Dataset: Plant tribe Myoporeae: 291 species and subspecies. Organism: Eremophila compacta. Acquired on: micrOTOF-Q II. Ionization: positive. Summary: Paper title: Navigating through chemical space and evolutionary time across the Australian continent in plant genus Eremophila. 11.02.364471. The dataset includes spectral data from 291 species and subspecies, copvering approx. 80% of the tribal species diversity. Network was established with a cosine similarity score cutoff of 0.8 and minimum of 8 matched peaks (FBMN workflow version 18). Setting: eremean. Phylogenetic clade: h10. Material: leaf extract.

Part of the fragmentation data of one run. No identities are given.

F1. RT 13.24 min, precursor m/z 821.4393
113.0953 <17>
175.1496 <15>
201.1283 <14>
205.1590 <8>
265.1463 <8>
297.1808 <47>
298.1820 <12>
309.1727 <17>
315.1924 <33>
323.1806 <8>
333.2090 <23>
357.1999 <19>
357.2545 <9>
375.2172 <100>
376.2179 <25>
393.2268 <58>
394.2267 <10>
411.2416 <8>

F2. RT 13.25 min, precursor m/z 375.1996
67.0556 <19>
83.0489 <77>
95.0489 <100>
95.0870 <18>
113.0963 <9>
119.0862 <9>
121.0997 <8>
173.1338 <10>
175.1479 <11>
177.1256 <13>
191.1432 <23>
201.1259 <60>
233.1545 <9>
241.1951 <13>
269.1887 <19>
302.1797 <8>
315.1932 <36>
333.2079 <10>

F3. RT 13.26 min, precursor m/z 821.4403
113.0981 <16>
175.1468 <8>
201.1276 <8>
203.1452 <7>
205.1518 <7>
255.1697 <9>
297.1734 <58>
298.1779 <8>
309.1708 <17>
315.1910 <29>
323.1839 <7>
333.2049 <14>
334.2124 <7>
357.2094 <19>
375.2200 <100>
376.2154 <22>
393.2275 <44>
394.2238 <8>

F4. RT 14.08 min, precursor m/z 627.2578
184.0553 <100>

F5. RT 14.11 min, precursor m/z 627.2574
590.5175 <100>

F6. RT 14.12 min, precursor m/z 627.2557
222.1925 <100>

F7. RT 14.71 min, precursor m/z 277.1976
67.0560 <6>
69.0678 <8>
77.0409 <12>
79.0530 <63>
81.0682 <28>
91.0552 <10>
93.0707 <100>
94.0728 <10>
95.0863 <31>
105.0739 <16>
107.0870 <42>
109.1015 <12>
117.0737 <6>
119.0836 <8>
121.1028 <42>
133.1035 <9>
135.1158 <24>
149.1406 <13>

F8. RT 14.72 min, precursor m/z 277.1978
67.0527 <22>
69.0702 <8>
77.0385 <13>
79.0543 <42>
80.0558 <11>
81.0697 <27>
83.0473 <9>
91.0528 <26>
93.0702 <100>
94.0716 <10>
95.0858 <25>
97.1007 <8>
107.0851 <23>
119.0821 <18>
121.1002 <27>
133.0750 <9>
135.1176 <28>
149.1307 <14>

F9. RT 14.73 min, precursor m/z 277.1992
67.0554 <14>
69.0692 <15>
77.0410 <7>
79.0536 <71>
80.0593 <8>
81.0704 <24>
83.0476 <6>
91.0541 <27>
93.0701 <100>
95.0872 <16>
97.1011 <9>
105.0693 <15>
105.1154 <6>
107.0862 <29>
109.0979 <6>
119.0881 <10>
121.1036 <28>
135.1134 <16>

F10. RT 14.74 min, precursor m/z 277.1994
67.0546 <9>
69.0702 <9>
77.0374 <14>
79.0545 <57>
81.0692 <23>
83.0489 <12>
91.0543 <15>
93.0696 <100>
95.0852 <18>
105.0682 <18>
107.0855 <51>
109.1010 <8>
121.1008 <38>
133.1009 <7>
135.1159 <28>
136.1179 <6>
147.1162 <6>
149.1328 <9>

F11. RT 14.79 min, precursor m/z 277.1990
67.0539 <23>
68.0574 <7>
69.0694 <20>
77.0379 <13>
79.0526 <72>
80.0602 <7>
81.0696 <17>
83.0518 <8>
91.0543 <36>
93.0703 <100>
94.0776 <8>
95.0854 <27>
107.0856 <46>
109.1011 <8>
119.0902 <7>
121.1012 <42>
133.1006 <15>
135.1152 <24>

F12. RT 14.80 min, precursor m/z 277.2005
67.0524 <22>
69.0696 <20>
77.0403 <14>
79.0546 <74>
81.0693 <26>
83.0488 <16>
83.0842 <15>
91.0533 <28>
93.0699 <100>
95.0909 <10>
105.0722 <20>
107.0835 <53>
109.0994 <14>
119.0859 <15>
121.1013 <44>
133.0958 <9>
133.1221 <11>
135.1150 <25>

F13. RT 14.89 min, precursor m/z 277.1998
67.0535 <21>
69.0703 <10>
79.0538 <92>
81.0699 <24>
83.0842 <8>
91.0552 <32>
93.0702 <100>
95.0869 <22>
105.0692 <17>
107.0846 <49>
109.1027 <18>
119.0848 <13>
121.1010 <44>
121.1488 <7>
133.1003 <18>
135.1186 <23>
147.1156 <9>
173.1331 <9>

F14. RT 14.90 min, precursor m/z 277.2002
67.0544 <23>
69.0710 <4>
77.0396 <10>
79.0541 <59>
81.0708 <26>
91.0536 <31>
93.0692 <100>
94.0703 <8>
95.0870 <17>
105.0415 <5>
105.0668 <12>
107.0863 <29>
119.0838 <8>
121.1010 <15>
135.1156 <21>
136.1186 <5>
149.1342 <7>
161.1282 <5>

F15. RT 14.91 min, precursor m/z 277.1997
67.0549 <15>
69.0703 <14>
77.0376 <12>
79.0542 <61>
81.0693 <27>
83.0885 <6>
91.0556 <18>
93.0695 <100>
94.0730 <8>
95.0863 <17>
105.0687 <8>
107.0857 <44>
109.0996 <14>
119.0841 <13>
121.0988 <35>
122.1061 <6>
133.1009 <9>
135.1172 <20>

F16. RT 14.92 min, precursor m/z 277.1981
67.0551 <14>
69.0683 <11>
77.0364 <11>
79.0533 <73>
80.0576 <10>
81.0691 <31>
83.0843 <9>
91.0573 <21>
93.0706 <100>
94.0735 <17>
95.0852 <17>
105.0696 <19>
107.0855 <48>
109.1015 <10>
121.0991 <34>
135.1140 <34>
149.1328 <12>
185.1289 <6>

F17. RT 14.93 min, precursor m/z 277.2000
67.0563 <20>
69.0679 <14>
71.0492 <7>
77.0373 <20>
79.0541 <78>
81.0694 <31>
83.0446 <7>
91.0545 <28>
93.0698 <100>
94.0728 <9>
95.0862 <26>
105.0694 <15>
107.0863 <50>
109.1002 <16>
119.0857 <17>
121.1018 <26>
135.1169 <27>
149.1355 <7>

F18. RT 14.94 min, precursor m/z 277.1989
67.0546 <14>
69.0691 <10>
77.0399 <15>
79.0535 <67>
80.0563 <7>
81.0693 <21>
91.0550 <29>
93.0701 <100>
94.0738 <7>
95.0854 <27>
105.0725 <14>
107.0856 <28>
109.1034 <14>
119.0824 <11>
121.1019 <46>
133.1013 <11>
135.1163 <32>
149.1297 <9>

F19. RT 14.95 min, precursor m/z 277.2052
67.0538 <26>
69.0702 <7>
77.0391 <15>
79.0542 <47>
81.0699 <18>
91.0542 <29>
93.0698 <100>
94.0702 <6>
95.0824 <12>
105.0712 <10>
107.0842 <37>
108.0887 <4>
119.0885 <7>
121.0998 <26>
133.1077 <5>
135.1148 <25>
149.1374 <6>
163.1424 <5>

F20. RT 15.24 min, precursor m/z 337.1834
67.0488 <7>
81.0682 <12>
83.0493 <100>
84.0522 <7>
93.0696 <9>
105.0693 <6>
109.0726 <10>
117.0677 <9>
129.0627 <5>
133.0997 <19>
135.1172 <15>
143.0852 <8>
149.0946 <19>
157.0932 <8>
162.1174 <6>
217.1545 <10>
218.1636 <6>
235.1733 <6>

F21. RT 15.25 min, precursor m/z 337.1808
81.0693 <12>
83.0486 <100>
84.0539 <14>
93.0706 <8>
107.0784 <6>
109.0624 <13>
109.0837 <7>
119.0890 <5>
121.1315 <4>
133.1129 <5>
135.1132 <7>
145.0998 <5>
149.0959 <13>
217.1626 <8>
218.1881 <6>

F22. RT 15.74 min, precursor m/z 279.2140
67.0539 <55>
69.0670 <7>
79.0548 <17>
81.0688 <100>
82.0727 <5>
95.0858 <76>
95.1280 <5>
96.0956 <6>
105.0666 <9>
107.0888 <5>
109.1029 <19>
110.0989 <6>
111.0825 <5>
123.1178 <8>
131.0836 <6>
133.0976 <6>
135.1188 <4>
161.1595 <5>

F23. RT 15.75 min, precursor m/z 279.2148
65.0399 <9>
67.0539 <95>
69.0702 <9>
79.0534 <16>
81.0700 <100>
82.0716 <9>
91.0523 <7>
93.0702 <13>
95.0497 <6>
95.0847 <86>
96.0882 <8>
107.0885 <14>
109.1017 <27>
121.1019 <11>
123.1187 <7>
131.0867 <8>
135.1167 <11>
151.0760 <6>

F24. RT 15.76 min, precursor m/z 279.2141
67.0541 <81>
69.0704 <6>
79.0531 <10>
81.0693 <100>
82.0703 <10>
83.0856 <8>
93.0690 <11>
95.0493 <5>
95.0846 <87>
97.0996 <5>
105.0723 <10>
109.1006 <30>
110.1144 <5>
119.0846 <4>
121.1011 <6>
123.1156 <13>
131.0840 <5>
161.1480 <4>

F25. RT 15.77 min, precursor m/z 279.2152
65.0369 <5>
67.0531 <85>
79.0545 <10>
81.0699 <100>
82.0716 <9>
83.0831 <9>
85.0651 <5>
93.0684 <15>
95.0849 <80>
96.0897 <9>
107.0829 <11>
109.0990 <22>
110.1072 <6>
121.1031 <9>
123.1157 <12>
131.0824 <5>
145.1013 <7>
149.1372 <6>

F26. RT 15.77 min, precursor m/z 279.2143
67.0548 <67>
69.0688 <5>
79.0539 <14>
81.0695 <100>
82.0723 <7>
83.0867 <6>
93.0702 <17>
95.0863 <99>
96.0867 <8>
97.0990 <5>
107.0821 <11>
109.0998 <33>
119.0862 <5>
121.1053 <8>
123.1158 <8>
131.0854 <6>
135.1158 <8>
137.1321 <6>

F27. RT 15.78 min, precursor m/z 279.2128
67.0544 <65>
69.0689 <4>
71.0473 <4>
77.0469 <4>
79.0527 <9>
81.0701 <100>
82.0731 <8>
83.0881 <5>
93.0705 <9>
95.0852 <73>
96.0875 <4>
97.0636 <4>
109.1013 <27>
121.1039 <6>
123.1159 <8>
131.0902 <6>
133.0994 <4>
163.1510 <3>

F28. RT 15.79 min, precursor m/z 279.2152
65.0402 <5>
67.0540 <78>
68.0581 <5>
69.0707 <6>
79.0541 <16>
81.0692 <100>
82.0726 <4>
93.0701 <10>
95.0858 <77>
96.0887 <6>
107.0844 <7>
109.1006 <18>
121.0998 <7>
123.0770 <4>
123.1183 <8>
131.0838 <11>
135.1162 <4>
137.1336 <5>

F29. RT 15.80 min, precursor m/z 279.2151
67.0543 <89>
69.0717 <5>
79.0530 <14>
81.0698 <100>
82.0731 <7>
83.0869 <7>
93.0674 <19>
95.0857 <99>
96.0899 <6>
107.0854 <10>
109.1013 <23>
121.0991 <8>
123.1175 <12>
131.0832 <8>
135.1162 <7>
137.1375 <5>
147.1086 <5>
173.1307 <6>

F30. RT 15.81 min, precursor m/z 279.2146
67.0540 <82>
69.0666 <6>
79.0551 <11>
81.0695 <100>
82.0713 <5>
83.0849 <7>
91.0536 <7>
93.0699 <12>
95.0867 <77>
96.0893 <8>
97.0993 <6>
105.0695 <7>
107.0833 <6>
109.1017 <21>
121.1018 <8>
123.1143 <8>
135.0821 <6>
149.1309 <7>

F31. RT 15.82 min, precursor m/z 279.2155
67.0538 <100>
69.0675 <7>
79.0552 <8>
81.0690 <98>
83.0858 <4>
93.0719 <15>
95.0855 <83>
96.0915 <8>
107.0860 <14>
109.1014 <28>
119.0826 <6>
121.0997 <14>
123.1164 <14>
131.0846 <6>
135.1163 <9>
137.1260 <5>
149.1296 <7>
173.1304 <6>

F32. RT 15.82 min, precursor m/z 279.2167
67.0539 <86>
69.0700 <11>
79.0557 <12>
81.0695 <100>
82.0723 <9>
83.0852 <10>
93.0703 <16>
95.0860 <96>
97.0983 <5>
107.0872 <10>
109.1024 <21>
117.0699 <6>
121.1013 <9>
123.1176 <9>
131.0832 <10>
133.0996 <6>
135.1151 <8>
149.1319 <7>

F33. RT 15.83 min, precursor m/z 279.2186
67.0541 <70>
68.0588 <5>
79.0536 <21>
81.0692 <87>
82.0782 <9>
83.0838 <9>
93.0693 <21>
95.0856 <100>
96.0865 <9>
107.0879 <16>
109.1015 <20>
121.0995 <7>
123.1148 <9>
125.0849 <5>
131.0842 <5>
135.1139 <11>
137.1316 <4>
145.1023 <5>

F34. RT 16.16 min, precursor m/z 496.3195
86.0972 <9>
104.1069 <75>
161.0508 <6>
184.0715 <100>
185.0709 <6>
478.3209 <6>
479.3224 <5>

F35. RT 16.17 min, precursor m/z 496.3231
86.0953 <11>
104.1064 <80>
105.1087 <9>
125.0009 <6>
184.0736 <100>
313.2714 <5>
478.3176 <7>
479.3539 <6>

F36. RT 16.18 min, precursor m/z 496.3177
86.0981 <5>
104.1082 <70>
105.1162 <7>
171.0781 <6>
184.0728 <100>
184.1748 <5>
185.0787 <7>
185.1428 <5>
215.1433 <4>
258.1063 <5>
478.3402 <4>

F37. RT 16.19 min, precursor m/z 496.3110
86.0994 <8>
104.1059 <100>
184.0748 <58>
185.0757 <8>

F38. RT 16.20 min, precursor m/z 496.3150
86.0998 <5>
104.1081 <59>
105.1104 <5>
184.0734 <100>
185.0716 <4>
478.3384 <6>

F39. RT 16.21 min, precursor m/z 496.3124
86.1013 <7>
104.1079 <96>
125.1246 <6>
184.0738 <100>
185.0709 <12>
337.2816 <6>
478.3099 <6>
478.4251 <5>

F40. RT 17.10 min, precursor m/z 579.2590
81.0676 <6>
85.0328 <8>
123.1139 <7>
145.1022 <8>
147.1143 <7>
149.1273 <8>
163.1516 <11>
173.1283 <7>
207.1620 <7>
243.2139 <25>
261.2209 <100>
262.2168 <17>
335.2563 <20>
353.2666 <72>
354.2655 <31>
365.2638 <9>
419.3317 <7>
561.2640 <7>

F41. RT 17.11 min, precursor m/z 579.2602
95.0861 <9>
121.1039 <8>
123.1150 <6>
131.1012 <6>
135.1139 <7>
137.1292 <6>
163.1484 <9>
177.1615 <6>
243.2096 <29>
259.3271 <6>
261.2196 <100>
262.2235 <12>
263.2225 <8>
279.2301 <6>
335.2536 <13>
336.2641 <5>
353.2676 <85>
354.2715 <15>

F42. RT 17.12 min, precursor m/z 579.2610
85.0632 <7>
95.0872 <10>
109.0991 <7>
123.1147 <8>
147.1201 <13>
163.1480 <7>
165.1286 <8>
175.1508 <7>
177.1655 <8>
233.2464 <10>
243.2059 <25>
261.2210 <100>
262.2285 <14>
263.2310 <10>
335.2568 <17>
336.2420 <7>
353.2657 <72>
354.2675 <24>

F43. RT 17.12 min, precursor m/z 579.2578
73.0598 <7>
95.0829 <6>
109.1015 <10>
148.1164 <5>
159.1314 <8>
175.1458 <5>
190.9998 <5>
233.2216 <10>
243.2046 <35>
244.2086 <8>
261.2193 <100>
262.2284 <12>
277.2310 <6>
335.2579 <17>
353.2638 <82>
354.2644 <33>
355.2731 <6>
487.2309 <7>

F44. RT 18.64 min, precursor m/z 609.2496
99.0990 <100>

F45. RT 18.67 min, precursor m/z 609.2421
177.0944 <100>
591.2578 <91>

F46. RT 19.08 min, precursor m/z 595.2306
453.0517 <56>
535.2294 <100>
567.2673 <93>

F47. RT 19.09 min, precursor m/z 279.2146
65.0365 <8>
67.0552 <75>
69.0697 <9>
79.0549 <8>
81.0702 <90>
82.0734 <9>
93.0651 <8>
95.0864 <100>
97.1027 <5>
105.0703 <6>
107.0818 <11>
109.1002 <60>
119.0861 <6>
123.0816 <8>
123.1166 <26>
123.1477 <7>
135.1312 <7>
137.1258 <9>

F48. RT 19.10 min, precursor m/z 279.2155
67.0535 <79>
68.0568 <8>
69.0707 <10>
79.0532 <15>
81.0694 <100>
83.0926 <5>
91.0526 <5>
93.0695 <13>
95.0863 <96>
97.1001 <8>
105.0673 <6>
109.0997 <37>
110.1015 <8>
121.1015 <15>
123.1183 <16>
135.1219 <4>
135.1527 <4>
137.1299 <5>

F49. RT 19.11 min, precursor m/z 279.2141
67.0546 <75>
69.0703 <5>
79.0522 <5>
81.0700 <100>
82.0732 <7>
83.0842 <7>
93.0717 <6>
95.0870 <76>
96.0892 <6>
97.0969 <6>
107.0818 <9>
109.1006 <55>
110.0990 <4>
119.0831 <5>
123.1165 <26>
131.0848 <9>
149.1497 <5>
223.1979 <4>

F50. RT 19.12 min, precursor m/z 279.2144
67.0541 <35>
69.0686 <8>
79.0531 <14>
79.0757 <5>
81.0693 <100>
82.0758 <6>
93.0669 <11>
95.0850 <82>
96.0891 <9>
107.0851 <11>
109.1016 <49>
110.1066 <8>
121.1008 <6>
123.1166 <19>
131.0853 <7>
135.1183 <8>
137.1319 <5>
147.1173 <6>

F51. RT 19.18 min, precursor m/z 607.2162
493.2732 <17>
547.2358 <100>
548.2451 <20>
579.2672 <25>
579.3414 <18>
580.2933 <22>

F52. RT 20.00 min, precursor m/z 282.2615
67.0537 <25>
69.0682 <100>
71.0863 <29>
79.0571 <16>
81.0708 <27>
83.0857 <70>
85.1006 <20>
86.0614 <14>
93.0679 <15>
95.0863 <27>
97.0642 <21>
97.1012 <81>
100.0757 <33>
107.0877 <17>
109.0996 <18>
111.0822 <28>
111.1168 <28>
114.0915 <40>

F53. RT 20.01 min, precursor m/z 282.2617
69.0689 <95>
71.0860 <19>
81.0692 <45>
83.0857 <100>
85.1009 <22>
86.0601 <21>
93.0696 <24>
95.0848 <35>
97.0659 <23>
97.1015 <69>
100.0771 <29>
109.1014 <22>
111.0806 <22>
111.1170 <24>
114.0932 <33>
121.1015 <16>
125.0964 <19>
135.1171 <21>

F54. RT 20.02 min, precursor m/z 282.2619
69.0698 <100>
71.0842 <23>
79.0536 <17>
81.0694 <36>
83.0856 <90>
86.0591 <24>
93.0689 <16>
95.0860 <41>
97.0653 <28>
97.1015 <70>
100.0751 <27>
107.0845 <16>
109.1012 <17>
111.0786 <28>
114.0913 <37>
121.1008 <33>
135.1155 <18>
149.1313 <19>

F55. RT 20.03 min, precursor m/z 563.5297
99.1146 <5>
235.0946 <5>
247.2446 <9>
265.2556 <12>
282.2810 <100>
283.2790 <27>

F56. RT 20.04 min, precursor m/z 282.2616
67.0545 <20>
69.0696 <100>
71.0847 <33>
79.0551 <21>
81.0709 <32>
83.0851 <95>
86.0613 <22>
93.0698 <20>
95.0849 <42>
97.0651 <22>
97.1011 <79>
100.0761 <33>
111.0799 <22>
111.1153 <22>
114.0925 <25>
121.0989 <32>
128.1067 <20>
135.1183 <26>

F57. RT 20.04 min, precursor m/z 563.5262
111.1155 <5>
205.1984 <6>
226.2118 <8>
247.2369 <13>
265.2575 <13>
282.2782 <100>
283.2758 <20>
284.2880 <6>

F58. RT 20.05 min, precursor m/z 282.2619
67.0537 <18>
69.0691 <100>
71.0848 <30>
79.0539 <28>
81.0697 <28>
83.0853 <99>
85.1009 <22>
86.0614 <16>
93.0687 <28>
95.0845 <41>
97.0635 <30>
97.1019 <57>
100.0754 <39>
109.1007 <24>
111.0823 <19>
111.1172 <18>
114.0933 <22>
121.1008 <13>

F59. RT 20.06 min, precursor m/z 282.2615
69.0699 <100>
71.0861 <20>
81.0689 <31>
83.0856 <91>
85.1022 <17>
86.0585 <19>
93.0719 <28>
95.0869 <32>
97.0660 <25>
97.1014 <65>
100.0741 <30>
107.0882 <21>
109.0987 <23>
111.0772 <22>
111.1151 <22>
114.0920 <28>
121.1012 <27>
135.1176 <26>

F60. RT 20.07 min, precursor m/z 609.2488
282.2728 <35>
591.2468 <100>
591.3270 <51>
591.5182 <35>
592.2404 <41>
